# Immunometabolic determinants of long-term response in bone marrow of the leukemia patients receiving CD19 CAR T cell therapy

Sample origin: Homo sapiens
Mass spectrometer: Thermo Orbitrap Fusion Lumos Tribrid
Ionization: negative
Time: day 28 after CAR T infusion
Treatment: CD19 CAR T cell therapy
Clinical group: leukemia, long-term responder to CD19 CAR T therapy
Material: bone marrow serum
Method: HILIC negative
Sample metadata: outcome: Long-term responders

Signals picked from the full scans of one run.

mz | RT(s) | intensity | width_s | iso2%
339.0923 | 553 | 1.3e5 | 2 | -
316.1152 | 553 | 7.5e4 | 4 | -
333.0594 | 554 | 3.7e5 | 3 | -
302.0252 | 554 | 2.2e5 | 3 | -
337.1107 | 554 | 1.1e5 | 3 | -
255.1075 | 554 | 1.0e6 | 4 | -
280.0431 | 554 | 8.7e5 | 3 | 10
293.0633 | 554 | 3.7e5 | 4 | -
196.9943 | 554 | 2.9e5 | 14 | -
201.0517 | 554 | 1.7e5 | 3 | -
350.1560 | 554 | 1.3e5 | 4 | -
244.1302 | 554 | 1.1e5 | 3 | -
315.1675 | 554 | 1.0e5 | 3 | -
159.0234 | 554 | 9.4e4 | 3 | -
521.3282 | 555 | 9.8e5 | 3 | 4
347.2162 | 555 | 9.4e5 | 3 | -
119.0170 | 555 | 6.3e5 | 13 | 3
156.0778 | 555 | 6.2e5 | 3 | 2
174.1014 | 555 | 3.4e5 | 4 | -
179.0381 | 555 | 2.5e5 | 13 | -
271.0813 | 555 | 1.3e5 | 4 | -
581.3498 | 555 | 1.0e5 | 3 | -
189.1245 | 555 | 8.9e4 | 3 | -
118.0509 | 555 | 8.6e4 | 5 | -
695.4407 | 555 | 6.8e4 | 3 | -
112.9373 | 555 | 3.4e5 | 4 | -
221.0307 | 555 | 8.1e4 | 5 | -
565.2924 | 555 | 7.6e4 | 3 | -
75.0087 | 556 | 4.2e5 | 328 | -
260.0888 | 556 | 2.2e5 | 5 | -
259.0224 | 556 | 1.2e5 | 3 | -
301.1519 | 556 | 1.1e5 | 2 | -
230.1147 | 556 | 1.0e5 | 3 | -
341.1920 | 556 | 7.2e5 | 2 | -
319.0635 | 556 | 4.5e5 | 2 | -
233.0779 | 556 | 2.8e5 | 3 | -
342.0445 | 556 | 1.7e5 | 2 | -
265.1225 | 556 | 1.5e5 | 2 | -
572.2807 | 556 | 1.4e5 | 2 | -
93.0458 | 556 | 1.4e5 | 5 | -
303.1675 | 556 | 1.1e5 | 2 | -
236.0235 | 556 | 1.0e5 | 3 | -
228.0626 | 556 | 8.8e4 | 3 | -
110.0723 | 556 | 7.5e4 | 5 | -
137.0356 | 556 | 7.2e4 | 5 | -
320.0625 | 557 | 7.2e5 | 3 | -
227.1014 | 557 | 4.6e5 | 3 | -
241.0862 | 557 | 2.8e5 | 3 | -
313.1860 | 557 | 2.3e5 | 2 | -
445.1839 | 557 | 1.9e5 | 3 | -
146.0953 | 557 | 1.9e5 | 3 | -
240.0514 | 557 | 1.8e5 | 3 | -
374.0789 | 557 | 1.7e5 | 2 | -
110.0247 | 557 | 1.1e5 | 4 | -
619.2990 | 557 | 1.1e5 | 3 | -
293.0538 | 557 | 7.7e5 | 3 | 5
302.0518 | 557 | 6.5e5 | 3 | -
265.0476 | 557 | 2.1e5 | 5 | -
271.0719 | 557 | 9.8e4 | 4 | -
369.0393 | 558 | 1.3e6 | 3 | 8
470.6695 | 558 | 6.3e5 | 2 | -
283.1049 | 558 | 3.2e5 | 2 | -
133.0142 | 558 | 1.0e6 | 4 | -
174.9374 | 558 | 6.4e5 | 2 | -
73.0297 | 558 | 5.3e5 | 2 | -
116.9285 | 558 | 4.0e5 | 36 | -
111.0088 | 558 | 3.3e5 | 3 | -
79.9573 | 558 | 2.3e5 | 3 | -
196.9232 | 558 | 2.2e5 | 3 | -
88.9881 | 558 | 1.9e5 | 3 | -
114.0275 | 558 | 1.8e5 | 3 | -
97.9594 | 558 | 1.7e5 | 3 | -
194.0386 | 558 | 1.6e5 | 3 | -
113.0213 | 558 | 1.3e5 | 3 | -
246.0732 | 558 | 1.2e5 | 3 | -
488.9892 | 558 | 1.2e5 | 3 | -
147.0299 | 558 | 1.1e5 | 22 | -
173.0092 | 558 | 7.9e4 | 3 | -
118.9986 | 558 | 7.7e4 | 3 | -
336.8589 | 559 | 2.4e5 | 3 | -
218.9052 | 559 | 1.8e5 | 4 | -
209.0302 | 559 | 1.2e5 | 6 | -
219.0621 | 559 | 8.3e4 | 3 | -
314.8770 | 559 | 7.2e4 | 2 | -
275.0885 | 560 | 5.6e5 | 3 | -
251.0320 | 560 | 2.2e5 | 5 | -
238.8915 | 560 | 1.6e5 | 3 | -
358.8408 | 560 | 7.8e4 | 2 | -
178.9632 | 560 | 7.1e4 | 6 | -
132.0859 | 560 | 7.2e5 | 5 | -
293.0450 | 560 | 1.3e5 | 3 | -
260.8733 | 560 | 1.1e5 | 3 | -
310.0539 | 560 | 1.0e5 | 3 | -
132.0796 | 560 | 9.4e4 | 5 | -
315.0359 | 560 | 9.1e4 | 4 | -
360.0633 | 560 | 7.7e4 | 4 | -
93.0458 | 560 | 7.6e4 | 6 | -
253.0322 | 561 | 8.5e5 | 3 | 8
336.5308 | 561 | 5.6e5 | 3 | -
319.0635 | 561 | 1.9e5 | 4 | -
